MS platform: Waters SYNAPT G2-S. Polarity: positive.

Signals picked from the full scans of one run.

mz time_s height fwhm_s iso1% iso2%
523.300 559 1.5e5 25 - -
657.425 559 4.1e4 18 - -
730.470 559 3.2e4 18 - -
752.482 559 2.7e4 25 76 -
133.086 559 1.5e4 27 - -
764.517 559 1.4e4 43 - -
847.541 559 1.2e4 51 73 -
744.550 559 4.5e3 30 - -
184.073 564 6.9e4 21 - -
697.445 564 5.3e4 14 44 18
708.457 564 3.5e4 14 - -
785.498 564 3.5e4 14 59 34
635.411 564 3.5e4 13 - -
781.503 564 2.2e4 21 - -
803.514 564 1.7e4 13 - -
829.523 564 1.3e4 21 - -
738.455 564 8.0e3 39 92 -
845.552 564 5.5e3 35 - -
782.565 568 3.5e5 43 44 -
786.596 568 9.1e4 48 47 -
808.579 568 7.6e4 60 45 23
566.371 568 4.0e4 23 - -
759.492 568 2.7e4 13 - -
654.423 568 2.5e4 23 - -
395.365 568 2.1e4 27 - -
687.445 568 1.5e4 21 - -
767.477 568 1.4e4 39 - -
761.585 568 1.4e4 52 39 -
827.528 568 9.8e3 60 - -
717.449 568 9.2e3 34 57 -
755.472 568 9.1e3 77 - -
829.541 568 8.9e3 39 - -
757.013 568 8.4e3 27 - -
828.545 568 7.8e3 52 - -
832.519 568 6.9e3 59 - -
811.664 568 6.7e3 64 - -
733.455 568 6.4e3 39 - -
824.527 568 6.1e3 51 - -
795.521 568 5.8e3 46 - -
147.102 568 5.7e3 74 - -
732.471 568 4.2e3 23 - -
809.642 568 3.9e3 39 - -
524.369 573 3.0e6 16 27 -
546.350 573 5.1e5 16 - -
813.679 573 2.4e4 48 53 -
832.539 573 1.3e4 21 56 -
812.504 573 1.0e4 51 - -
756.474 573 9.9e3 26 - -
816.526 573 9.4e3 39 - -
849.536 573 8.6e3 30 - -
835.661 573 8.5e3 48 - -
817.519 573 8.3e3 34 - -
743.474 573 8.3e3 48 - -
783.512 573 8.2e3 56 - -
770.500 573 7.9e3 55 - -
705.440 573 7.9e3 18 75 -
843.531 573 7.8e3 30 - -
780.492 573 7.8e3 30 - -
727.447 573 7.7e3 30 - -
691.436 573 7.5e3 52 - -
765.499 573 7.1e3 25 - -
745.966 573 6.8e3 30 100 -
783.476 573 6.3e3 47 - -
839.546 573 5.6e3 34 - -
785.646 573 5.2e3 60 - -
689.437 573 5.1e3 39 - -
693.436 573 5.1e3 42 - -
680.416 573 4.8e3 72 - -
742.464 573 4.4e3 67 - -
831.534 573 4.3e3 51 - -
739.961 573 3.4e3 42 - -
820.520 576 3.8e4 35 67 43
812.611 576 2.1e4 52 47 -
737.474 576 1.8e4 21 - -
687.492 576 1.7e4 16 54 -
810.520 576 1.6e4 21 - -
724.450 576 1.5e4 21 44 35
787.663 576 1.5e4 48 48 -
703.465 576 1.4e4 30 - -
797.499 576 1.4e4 21 39 59
768.476 576 1.4e4 26 - -
712.450 576 1.3e4 30 - -
824.548 576 1.3e4 39 - -
716.464 576 1.3e4 13 - -
770.481 576 1.2e4 18 - -
788.513 576 1.2e4 39 - -
777.487 576 1.2e4 25 58 61
793.495 576 1.2e4 34 51 -
814.517 576 1.1e4 39 76 -
710.450 576 1.1e4 26 - -
753.463 576 1.0e4 30 63 -
842.542 576 1.0e4 30 - -
796.499 576 1.0e4 26 - -
772.498 576 1.0e4 30 - -
711.459 576 1.0e4 30 - -
761.478 576 9.9e3 34 - -
795.508 576 9.7e3 56 63 -
819.516 576 9.4e3 35 - -
784.486 576 9.3e3 43 58 -
748.480 576 9.3e3 47 67 -
763.475 576 9.3e3 25 70 -
799.508 576 9.2e3 35 55 61
686.429 576 8.8e3 21 - -
755.480 576 8.7e3 30 - -
757.481 576 8.6e3 39 - -
827.514 576 8.5e3 43 - -
791.494 576 8.4e3 35 - -
844.523 576 8.3e3 35 71 -
743.461 576 8.3e3 30 - -
730.455 576 8.3e3 16 - -
802.508 576 8.0e3 39 78 -
735.457 576 7.6e3 39 - -
831.518 576 7.4e3 25 - -
771.498 576 7.3e3 42 - -
660.417 576 7.2e3 21 - -
835.529 576 7.2e3 48 - -
808.506 576 6.9e3 39 - -
742.452 576 6.8e3 16 - -
736.475 576 6.6e3 48 - -
801.521 576 6.5e3 46 - -
794.524 576 6.5e3 69 - -
782.502 576 6.3e3 68 - -
835.597 576 6.2e3 39 - -
792.507 576 6.2e3 63 - -
807.519 576 6.2e3 60 - -
690.427 576 5.7e3 21 - -
688.433 576 5.6e3 34 - -
791.528 576 5.2e3 26 - -
774.507 576 5.0e3 51 - -
803.532 576 4.6e3 34 - -
773.995 576 4.4e3 93 - -
746.670 576 4.4e3 30 - -
766.886 576 4.3e3 46 - -
722.961 576 4.2e3 42 - -
804.546 580 1.0e5 39 48 -
744.475 580 1.6e4 21 - -
825.528 580 1.6e4 30 - -
788.495 580 1.6e4 21 - -
702.441 580 1.3e4 21 - -
766.496 580 1.2e4 30 71 -
837.523 580 1.2e4 30 39 -
758.480 580 1.1e4 16 - -
722.465 580 1.0e4 30 - -
839.535 580 9.8e3 48 - -
784.500 580 9.6e3 30 - -
720.456 580 8.8e3 34 - -
733.463 580 8.5e3 34 - -
805.498 580 8.4e3 30 60 91
754.488 580 8.3e3 35 - -
734.460 580 8.3e3 26 - -
714.447 580 8.1e3 39 - -
751.485 580 8.1e3 39 97 -
759.474 580 8.1e3 30 - -
726.471 580 7.9e3 53 - -
707.456 580 7.8e3 21 - -
769.491 580 7.7e3 26 58 -
800.491 580 7.7e3 25 73 -
786.510 580 7.2e3 25 - -
538.385 580 6.7e3 17 - -
813.519 580 6.1e3 55 104 -
780.505 580 5.7e3 63 - -
747.489 580 5.4e3 60 - -
847.043 580 4.9e3 51 113 -
790.513 580 4.7e3 127 - -
848.283 580 4.7e3 33 - -
846.539 585 1.0e4 46 - -
762.484 585 9.9e3 35 - -
790.502 585 9.4e3 33 - -
837.533 585 7.6e3 42 - -
792.492 585 7.5e3 25 - -
820.580 585 7.2e3 39 - -
776.500 585 6.4e3 48 - -
809.517 585 6.3e3 48 - -
170.096 585 4.8e3 59 - -
369.350 589 7.6e4 17 - -
806.560 594 3.6e4 81 48 -
830.560 594 2.1e4 60 44 -
824.539 594 1.1e4 34 - -
754.531 594 8.6e3 26 - -
823.538 594 8.4e3 47 - -
721.463 594 7.4e3 50 - -
784.579 598 6.9e4 21 45 -
732.549 598 1.4e4 17 43 -
829.520 598 5.7e3 64 - -
844.551 598 4.6e3 91 - -
810.507 598 4.4e3 29 - -
821.513 598 3.7e3 21 - -
717.463 598 2.8e3 29 - -
793.548 603 4.1e3 38 - -
759.894 603 3.7e3 17 - -
772.512 603 3.1e3 29 - -
835.941 603 2.4e3 42 - -
835.784 603 2.2e3 38 - -
758.566 606 6.0e5 29 42 11
781.047 606 9.3e3 33 - -
737.272 606 2.7e3 58 - -
815.507 606 2.7e3 33 - -
811.534 606 2.7e3 41 - -
817.029 606 2.4e3 46 - -
747.665 606 2.3e3 29 - -
805.512 610 4.9e3 79 - -
787.310 610 3.5e3 33 - -
787.099 610 3.2e3 29 - -
761.083 610 3.1e3 26 - -
810.312 610 2.5e3 29 - -
780.548 615 8.4e5 17 43 -
796.521 615 1.7e5 17 43 18
721.474 615 2.1e4 21 48 -
737.449 615 6.4e3 26 - -
703.572 618 7.3e3 29 47 -
778.502 618 5.0e3 41 - -
762.475 618 4.7e3 36 - -
752.076 618 2.5e3 33 - -
836.773 618 2.4e3 43 - -
740.470 623 6.0e3 50 - -
730.470 623 5.1e3 84 - -
791.491 623 5.1e3 46 - -
763.488 623 5.0e3 29 - -
762.490 623 4.9e3 50 - -
777.505 623 4.8e3 54 - -
728.467 623 4.6e3 46 - -
748.472 623 4.6e3 58 67 -
755.490 623 4.2e3 21 - -
782.481 623 3.8e3 58 - -
695.447 623 3.8e3 26 - -
841.518 623 3.7e3 51 - -
772.888 623 3.2e3 79 - -
770.986 623 3.1e3 50 - -
788.003 623 3.1e3 41 - -
798.708 623 3.0e3 38 - -
702.447 623 3.0e3 50 - -
809.330 623 2.9e3 38 - -
745.486 623 2.6e3 50 - -
797.286 623 2.6e3 63 - -
786.109 623 2.6e3 29 - -
848.536 627 1.0e4 54 - -
802.523 627 5.2e3 59 - -
718.458 627 4.7e3 46 - -
694.437 627 4.7e3 38 - -
731.461 627 4.6e3 72 - -
756.491 627 4.1e3 113 - -
781.300 627 4.1e3 50 - -
722.459 627 3.9e3 50 - -
747.479 627 3.8e3 100 81 -
835.526 627 3.1e3 29 - -
768.471 627 2.9e3 76 - -
774.298 627 2.4e3 41 - -
785.890 627 2.4e3 33 - -
755.477 632 7.3e3 58 - -
769.493 632 6.7e3 70 - -
791.510 632 6.7e3 26 - -
784.504 632 5.9e3 38 - -
814.508 632 5.6e3 16 - -
696.444 632 5.5e3 16 65 -
726.460 632 5.2e3 41 - -
809.524 632 4.9e3 87 - -
725.469 632 4.5e3 67 - -
770.991 632 4.1e3 33 - -
806.505 632 3.9e3 83 - -
781.096 632 3.8e3 21 - -
734.269 632 3.3e3 54 - -
737.961 632 3.2e3 38 - -
750.068 632 2.9e3 34 - -
822.722 632 2.9e3 21 - -
749.079 632 2.9e3 29 - -
797.487 632 2.8e3 79 - -
820.509 632 2.7e3 62 - -
793.105 632 2.7e3 45 - -
794.530 632 2.6e3 59 - -
760.691 632 2.6e3 50 - -
807.322 632 2.5e3 62 - -
785.302 632 2.4e3 29 - -
788.715 632 2.4e3 38 - -
786.520 632 2.3e3 33 - -
734.469 635 7.0e3 45 64 -
785.488 635 6.0e3 24 - -
711.507 635 5.9e3 24 - -
718.611 635 5.8e3 26 - -
703.440 635 5.1e3 91 - -
775.483 635 4.1e3 38 - -
801.513 635 4.1e3 58 - -
793.516 635 4.0e3 54 - -
697.431 635 3.5e3 50 - -
754.879 635 3.4e3 45 - -
743.977 635 3.2e3 26 142 -
774.485 635 3.1e3 75 - -
684.439 635 3.0e3 38 - -
792.011 635 2.9e3 29 - -
810.319 635 2.9e3 21 - -
817.705 635 2.9e3 41 - -
725.864 635 2.8e3 33 - -
755.980 635 2.8e3 41 - -
813.710 635 2.8e3 21 - -
843.546 635 2.7e3 46 - -
755.083 635 2.3e3 45 - -
738.463 639 6.1e3 58 - -
765.493 639 5.0e3 67 - -
713.456 639 4.5e3 63 - -
801.499 639 4.3e3 46 - -
724.472 639 4.3e3 75 - -
754.482 639 4.2e3 50 - -
776.505 639 4.1e3 79 - -
826.513 639 4.0e3 55 - -
797.095 639 3.4e3 29 - -
784.099 639 3.3e3 24 - -
792.906 639 3.2e3 26 - -
790.493 639 3.1e3 70 - -
763.470 639 3.0e3 29 - -
762.500 639 2.9e3 87 - -
728.863 639 2.6e3 29 - -
664.419 639 2.5e3 38 - -
786.000 639 2.3e3 34 - -
758.484 644 5.0e3 75 - -
737.477 644 4.9e3 29 - -
771.491 644 4.1e3 46 - -
776.491 644 3.8e3 62 - -
701.447 644 3.6e3 34 - -
814.515 644 3.5e3 63 - -
691.436 644 3.2e3 74 - -
695.440 644 3.0e3 42 - -
796.899 644 2.6e3 38 - -
817.307 644 2.6e3 29 - -
770.292 644 2.4e3 50 - -
777.999 644 2.4e3 58 - -
745.676 644 2.3e3 24 - -
834.596 648 2.6e4 33 53 15
808.504 648 3.7e3 50 - -
846.528 648 3.3e3 79 - -
769.691 648 3.2e3 46 - -
761.488 648 3.2e3 140 - -
766.684 648 2.8e3 46 - -
746.279 648 2.7e3 46 - -
719.444 648 2.4e3 37 - -
740.666 648 2.4e3 29 - -
822.535 652 8.7e3 36 - -
847.546 652 3.3e3 34 - -
729.465 656 4.5e3 34 - -
815.516 656 3.0e3 37 - -
784.008 656 2.5e3 43 - -
736.280 656 2.5e3 46 - -
758.467 656 2.4e3 41 - -
837.531 661 4.3e3 25 - -
821.521 661 4.3e3 58 - -
845.535 661 4.0e3 58 - -
789.495 661 4.0e3 54 - -
766.496 661 4.0e3 37 - -
825.531 661 3.8e3 29 - -
790.297 661 3.7e3 42 - -
705.444 661 3.7e3 70 - -
742.463 661 3.5e3 29 - -
803.503 661 3.3e3 29 - -
682.434 661 3.1e3 41 - -
690.445 661 3.1e3 25 - -
811.526 661 3.1e3 29 - -
687.430 661 3.0e3 46 - -
748.975 661 2.8e3 29 - -
778.098 661 2.7e3 53 - -
770.676 661 2.7e3 29 - -
716.275 661 2.6e3 17 - -
782.512 661 2.3e3 41 - -
791.094 661 2.3e3 41 - -
789.901 661 2.3e3 29 - -
748.880 661 2.3e3 33 - -
764.474 665 4.5e3 37 - -
781.494 665 3.9e3 46 71 -
681.435 665 3.8e3 58 - -
773.503 665 3.6e3 44 - -
740.479 665 3.2e3 37 - -
731.475 665 2.9e3 41 - -
831.532 665 2.9e3 58 - -
710.452 665 2.8e3 70 - -
741.268 665 2.6e3 17 - -
731.269 665 2.4e3 49 - -
734.469 668 4.5e3 25 - -
823.542 668 3.1e3 46 - -
787.513 668 2.8e3 79 - -
794.498 668 2.7e3 54 - -
312.325 673 6.0e5 17 - -
722.468 673 3.8e3 53 - -
723.459 673 3.8e3 53 - -
791.517 673 2.3e3 49 - -
766.480 673 2.3e3 37 - -
764.486 677 4.1e3 29 - -
741.482 677 2.5e3 41 - -
792.902 677 2.3e3 34 - -
744.470 681 3.9e3 41 - -
816.517 681 3.4e3 42 - -
787.500 681 3.1e3 41 - -
838.545 681 2.9e3 25 - -
703.450 681 2.5e3 29 - -
738.464 681 2.4e3 41 - -
782.494 681 2.3e3 37 - -
709.446 685 3.9e3 58 - -
789.512 685 3.0e3 70 - -
700.448 685 2.6e3 32 - -
769.503 685 2.5e3 36 66 -
781.003 685 2.4e3 53 - -
812.510 685 2.3e3 37 - -
778.501 685 2.3e3 32 - -
817.509 685 2.3e3 54 - -
